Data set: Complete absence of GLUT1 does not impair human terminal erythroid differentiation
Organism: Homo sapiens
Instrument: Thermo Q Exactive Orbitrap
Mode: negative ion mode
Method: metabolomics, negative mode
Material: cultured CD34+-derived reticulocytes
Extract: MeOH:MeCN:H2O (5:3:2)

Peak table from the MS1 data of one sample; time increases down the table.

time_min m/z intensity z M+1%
4.05 450.9225 2.0e3 - -
4.06 262.8717 4.7e3 - -
4.06 288.8875 4.6e3 - -
4.06 362.8911 4.4e3 - -
4.06 396.9716 4.4e3 - -
4.06 157.0106 4.1e3 - -
4.06 248.9965 3.9e3 - -
4.06 330.9164 3.7e3 - -
4.06 159.9380 3.6e3 - -
4.06 316.9843 2.5e3 - -
4.06 260.8796 2.2e3 - -
4.06 450.8963 2.1e3 - -
4.07 300.9529 6.9e3 - -
4.07 344.9320 5.4e3 - -
4.07 156.9539 4.0e3 - -
4.07 330.8980 3.9e3 - -
4.07 450.9798 2.6e3 - -
4.07 240.8813 2.5e3 - -
4.07 426.9349 2.2e3 - -
4.07 313.9094 2.0e3 - -
4.07 222.9417 1.6e3 - -
4.08 152.9769 1.1e4 - -
4.08 263.0124 4.6e3 - -
4.08 291.0073 3.1e3 - -
4.08 350.8388 2.9e3 - -
4.08 289.9482 2.5e3 - -
4.08 278.8280 2.2e3 - -
4.08 222.9311 1.7e3 - -
4.08 182.0119 1.7e3 - -
4.09 206.9282 8.9e3 - -
4.09 191.1068 2.1e3 - -
4.09 239.9124 2.0e3 - -
4.10 234.9235 3.4e3 - -
4.11 315.8937 2.0e3 - -
4.11 186.9285 2.0e3 - -
4.11 336.8988 1.6e3 - -
4.12 268.8601 2.2e3 - -
4.13 118.9254 1.7e4 - -
4.13 234.9809 2.1e3 - -
4.13 293.1758 1.8e3 - -
4.14 100.9841 2.0e4 - -
4.14 106.0395 1.5e4 - -
4.14 113.9875 3.6e3 - -
4.14 133.0128 2.0e3 - -
4.14 463.1131 1.9e3 - -
4.14 241.0623 1.8e3 - -
4.14 445.0842 1.7e3 - -
4.14 88.0024 1.7e3 - -
4.14 122.0345 1.7e3 - -
4.14 159.0472 1.5e3 - -
4.15 80.9152 4.1e3 - -
4.15 78.9173 4.0e3 - -
4.15 184.0476 2.2e3 - -
4.15 127.0387 2.1e3 - -
4.15 731.1760 1.5e3 - -
4.16 155.9458 2.5e3 - -
4.16 156.9240 2.5e3 - -
4.16 74.9892 2.4e3 - -
4.16 91.0283 2.4e3 - -
4.16 262.8525 2.2e3 - -
4.16 116.0703 2.2e3 - -
4.16 136.8975 2.1e3 - -
4.16 218.8949 2.0e3 - -
4.16 254.8648 1.6e3 - -
4.16 154.9951 1.6e3 - -
4.18 264.8556 1.8e3 - -
4.18 368.8359 1.8e3 - -
4.18 344.8557 1.4e3 - -
4.18 200.8884 1.4e3 - -
4.19 162.9668 1.9e4 - -
4.19 140.9844 2.6e3 - -
4.19 256.8655 2.3e3 - -
4.19 237.0910 2.2e3 - -
4.19 671.0995 2.0e3 - -
4.19 250.1446 1.8e3 - -
4.19 123.0550 1.5e3 - -
4.20 222.9313 1.4e3 - -
4.21 264.9160 1.5e3 - -
4.21 137.0343 2.3e3 - -
4.21 217.8533 1.9e3 - -
4.22 118.9254 1.1e4 - -
4.22 87.0436 2.4e3 - -
4.22 125.0230 1.9e3 - -
4.22 147.0267 1.8e3 - -
4.22 164.8881 1.8e3 - -
4.22 448.0036 1.5e3 - -
4.23 581.1402 2.5e3 - -
4.23 340.9455 2.1e3 - -
4.23 158.9493 1.9e3 - -
4.24 140.9845 3.6e3 - -
4.24 172.8887 2.9e3 - -
4.24 92.9998 2.6e3 - -
4.24 91.0275 2.0e3 - -
4.24 127.0386 2.0e3 - -
4.24 88.0024 1.8e3 - -
4.24 179.8592 1.5e3 - -
4.25 78.9577 1.6e4 - -
4.25 150.8883 1.1e4 - -
4.25 163.0389 2.4e3 - -
4.25 96.0075 2.4e3 - -
4.25 118.0396 2.1e3 - -
4.25 302.9394 1.6e3 - -
4.26 120.8953 1.9e3 - -
4.26 112.0025 1.7e3 - -
4.26 197.9013 1.5e3 - -
4.26 114.0546 1.4e3 - -
4.27 140.9848 4.1e3 - -
4.27 304.9641 1.7e3 - -
4.27 144.0653 1.5e3 - -
4.27 111.0437 1.4e3 - -
4.27 253.8658 2.2e3 - -
4.27 227.1648 1.9e3 - -
4.28 218.9628 2.3e3 - -
4.28 731.1785 1.8e3 - -
4.28 312.8931 1.4e3 - -
4.30 312.8622 1.6e3 - -
4.30 158.9429 1.4e3 - -
4.31 236.9918 2.0e3 - -
4.31 317.8899 1.7e3 - -
4.31 103.0021 1.7e3 - -
4.31 266.9416 1.5e3 - -
4.31 182.8557 1.5e3 - -
4.32 270.8598 5.7e3 - -
4.32 140.9848 3.8e3 - -
4.32 330.9166 2.3e3 - -
4.32 206.8502 2.2e3 - -
4.32 522.0826 2.1e3 - -
4.32 226.9309 2.1e3 - -
4.32 368.8932 1.8e3 - -
4.32 199.0968 1.8e3 - -
4.32 153.0909 1.7e3 - -
4.32 197.9572 1.4e3 - -
4.33 116.9710 1.8e4 - -
4.33 149.0596 2.1e3 - -
4.33 228.2045 1.9e3 - -
4.34 804.1064 1.7e3 - -
4.36 190.8874 1.9e3 - -
4.36 336.8986 1.6e3 - -
4.36 184.8744 1.6e3 - -
4.37 158.8919 1.3e4 - -
4.37 122.0233 6.9e3 - -
4.37 111.0185 5.8e3 - -
4.37 274.8626 4.7e3 - -
4.37 204.9031 1.8e3 - -
4.37 113.0593 1.7e3 - -
4.37 225.1855 1.6e3 - -
4.37 130.0577 1.5e3 - -
4.37 254.8647 1.5e3 - -
4.38 118.9312 3.8e3 - -
4.38 212.8488 3.6e3 - -
4.38 377.0037 2.1e3 - -
4.38 362.8912 1.9e3 - -
4.38 126.9036 1.9e3 - -
4.38 164.8881 1.8e3 - -
4.38 207.8973 1.7e3 - -
4.38 77.9680 1.6e3 - -
4.38 340.7958 1.5e3 - -
4.38 180.9884 1.5e3 - -
4.38 304.9640 1.5e3 - -
4.38 99.0436 1.5e3 - -
4.38 140.9847 3.8e3 - -
4.38 178.8579 2.5e3 - -
4.38 156.9238 2.3e3 - -
4.38 260.8483 1.8e3 - -
4.38 218.8948 1.8e3 - -
4.38 297.2433 1.4e3 - -
4.39 134.9717 1.4e4 - -
4.39 138.0183 1.4e4 - -
4.39 174.8599 3.7e3 - -
4.39 158.9378 1.7e3 - -
4.39 250.1447 1.7e3 - -
4.39 191.1068 1.6e3 - -
4.39 194.8761 1.6e3 - -
4.39 278.8719 1.5e3 - -
4.40 258.9207 2.0e3 - -
4.41 656.1598 1.7e3 - -
4.41 170.0448 1.6e3 - -
4.41 158.9430 1.4e3 - -
4.42 110.0345 1.5e3 - -
4.43 159.9380 1.6e3 - -
4.44 216.0541 1.8e3 - -
4.44 144.0653 1.7e3 - -
4.44 107.0236 1.6e3 - -
4.44 176.8831 1.5e3 - -
4.44 125.0230 2.3e3 - -
4.44 197.9015 1.7e3 - -
4.46 108.0440 1.7e3 - -
4.47 158.8919 1.1e4 - -
4.47 217.8533 2.6e3 - -
4.47 684.1732 1.7e3 - -
4.47 83.0486 1.7e3 - -
4.47 179.8592 1.6e3 - -
4.48 162.9668 1.2e4 - -
4.48 78.9173 3.2e3 - -
4.48 177.8879 2.0e3 - -
4.48 90.0082 2.0e3 - -
4.48 804.1066 1.7e3 1 64
4.48 208.8481 1.7e3 - -
4.48 206.8500 1.5e3 - -
4.49 118.9254 9.6e3 - -
4.49 137.0231 5.3e3 - -
4.49 271.8610 3.2e3 - -
4.49 120.8953 2.4e3 - -
4.49 176.8579 1.8e3 - -
4.49 143.0337 1.7e3 - -
4.49 317.8897 1.6e3 - -
4.49 214.8507 1.5e3 - -
4.49 141.0696 1.5e3 - -
4.50 527.9701 2.2e3 - -
4.50 256.9128 1.7e3 - -
4.50 234.9233 1.6e3 - -
4.50 126.0183 1.5e3 - -
4.50 141.0180 2.1e3 - -
4.50 298.0467 2.0e3 - -
4.50 250.1445 1.9e3 - -
4.50 280.9570 1.6e3 - -
4.50 119.0335 1.5e3 - -
4.50 125.0594 1.4e3 - -
4.51 196.9280 1.5e3 - -
4.52 118.9313 2.9e3 - -
4.52 134.0234 1.5e3 - -
4.54 508.1219 1.5e3 - -
4.55 817.1568 1.5e3 - -
4.55 134.9717 1.3e4 - -
4.55 178.9784 1.8e3 - -
4.55 445.0844 1.7e3 - -
4.55 158.0811 1.6e3 - -
4.55 597.1197 1.5e3 - -
4.55 241.8698 1.4e3 - -
4.56 91.0204 1.0e4 - -
4.56 262.8526 2.2e3 - -
4.56 239.0769 1.9e3 - -
4.56 113.0593 1.6e3 - -
4.57 299.0441 1.6e3 - -
4.58 118.9313 2.9e3 - -
4.58 113.0342 2.7e3 - -
4.58 91.0279 2.0e3 - -
4.58 641.1272 1.6e3 - -
4.58 148.0503 1.5e3 - -
4.58 258.9207 1.5e3 - -
4.59 140.9846 2.7e3 - -
4.59 210.8481 1.6e3 - -
4.59 206.8501 1.5e3 - -
4.60 684.1729 1.9e3 - -
4.60 392.9380 1.9e3 - -
4.60 463.1134 1.8e3 - -
4.60 685.1723 1.5e3 - -
4.61 280.9571 1.9e3 - -
4.61 156.9237 1.5e3 - -
4.61 671.0993 2.2e3 - -
4.61 90.0082 2.1e3 - -
4.61 191.1068 1.8e3 - -
4.61 256.8536 1.7e3 - -
4.61 672.0999 1.6e3 - -
4.61 209.0036 1.5e3 - -
4.61 155.0450 1.4e3 - -
4.62 581.1403 1.9e3 - -
4.62 163.0025 1.8e3 - -
4.62 164.0342 1.5e3 - -
4.63 138.0183 1.1e4 - -
4.63 118.9254 1.1e4 - -
4.63 136.8975 1.8e3 - -
4.63 200.1729 1.6e3 - -
4.63 387.0969 1.6e3 - -
4.63 199.0967 1.5e3 - -
4.64 158.8919 1.2e4 - -
4.65 150.8883 1.4e4 - -
4.65 152.8853 5.4e3 - -
4.65 140.9847 3.3e3 - -
4.65 123.0549 2.0e3 - -
4.65 274.8793 2.0e3 - -
4.65 266.9416 1.9e3 - -
4.65 192.9256 1.7e3 - -
4.65 208.8480 1.5e3 - -
4.65 133.0129 1.5e3 - -
4.65 317.8901 1.5e3 - -
4.65 254.8648 1.4e3 - -
4.66 162.9668 1.5e4 - -
4.66 328.9009 2.1e3 - -
4.66 268.9420 2.0e3 - -
4.66 153.0909 1.8e3 - -
4.66 180.9509 1.5e3 - -
4.67 228.2045 2.2e3 - -
4.67 116.0703 2.2e3 - -
4.67 112.0025 2.0e3 - -
4.67 214.8509 1.8e3 - -
4.67 158.8919 9.7e3 - -
4.67 182.8606 1.8e3 - -
4.67 125.0594 1.6e3 - -
4.68 209.8491 2.2e3 - -
4.68 180.8894 1.8e3 - -
4.69 122.0232 6.4e3 - -
4.69 144.0653 1.8e3 - -
4.69 141.0544 1.6e3 - -
4.69 302.9474 1.5e3 - -
4.70 115.0750 1.6e4 - -
4.70 138.0182 9.2e3 - -
4.70 147.0268 1.8e3 - -
4.70 158.9493 1.7e3 - -
4.70 227.1646 1.6e3 - -
4.71 91.0284 1.5e3 - -
4.71 103.0021 1.4e3 - -
4.71 111.0436 1.4e3 - -
4.72 222.8712 2.0e3 - -
4.72 262.8526 1.5e3 - -
4.72 312.8932 1.5e3 - -
4.73 118.0396 1.6e3 - -
4.73 74.9922 1.6e3 - -
4.73 187.1329 1.5e3 - -
4.74 99.0435 2.1e3 - -
4.74 222.9152 1.9e3 - -
4.74 125.0230 1.9e3 - -
4.75 150.8883 9.7e3 - -
4.77 196.9029 4.5e3 - -
4.78 83.0486 1.8e3 - -
4.78 210.8480 1.6e3 - -
4.78 148.0503 1.5e3 - -
4.79 162.9668 1.1e4 - -
4.79 449.0431 2.3e3 - -
4.79 508.1216 2.1e3 - -
4.79 202.9519 1.5e3 - -
4.79 181.0709 1.5e3 - -
4.79 445.0848 1.5e3 - -
4.79 818.1583 1.5e3 - -
4.79 241.0623 1.5e3 - -
4.79 134.9717 1.2e4 - -
4.79 138.0183 1.1e4 - -
4.79 118.9254 7.6e3 - -
4.79 119.0335 2.1e3 - -
4.79 163.0025 2.1e3 - -
4.79 186.0632 1.8e3 - -
4.79 131.0156 1.7e3 - -
4.79 141.0544 1.5e3 - -
4.79 91.0283 1.4e3 - -
4.81 362.8911 1.8e3 - -
4.81 286.9341 1.4e3 - -
4.81 225.1854 1.4e3 - -
4.82 140.9847 2.9e3 - -
4.83 80.9152 3.7e3 - -
4.83 656.1598 2.1e3 - -
4.83 221.1209 1.6e3 - -
4.83 326.8778 1.6e3 - -
4.84 281.2483 1.4e3 - -
4.84 641.1262 1.4e3 - -
4.85 162.9668 1.2e4 - -
4.86 210.9174 1.6e3 - -
4.87 91.0204 1.2e4 - -
4.87 747.1359 2.1e3 - -
4.87 197.9572 1.7e3 - -
4.87 97.0392 1.6e3 - -
4.87 200.1729 1.5e3 - -
4.88 118.9254 8.5e3 - -
4.88 122.0233 6.5e3 - -
4.88 111.0185 6.0e3 - -
4.88 78.9173 4.0e3 - -
4.88 304.9395 1.4e3 - -
4.90 134.9717 1.2e4 - -
4.90 198.9174 1.9e3 - -
4.90 328.9009 1.7e3 - -
4.90 178.9784 1.7e3 - -
4.90 268.9421 1.4e3 - -
4.90 99.0072 2.0e3 - -
4.90 227.1647 1.8e3 - -
4.90 222.8712 1.7e3 - -
4.91 176.8831 1.5e3 - -
4.92 132.9804 1.9e3 - -
4.93 657.1580 1.4e3 - -
4.95 99.0071 2.4e3 - -
4.95 582.1406 1.6e3 - -
4.95 177.8879 1.4e3 - -
4.96 163.0389 1.7e3 - -
4.96 140.9845 2.4e3 - -
4.96 293.1758 1.4e3 - -
4.96 286.9339 1.4e3 - -
4.97 99.0436 1.6e3 - -
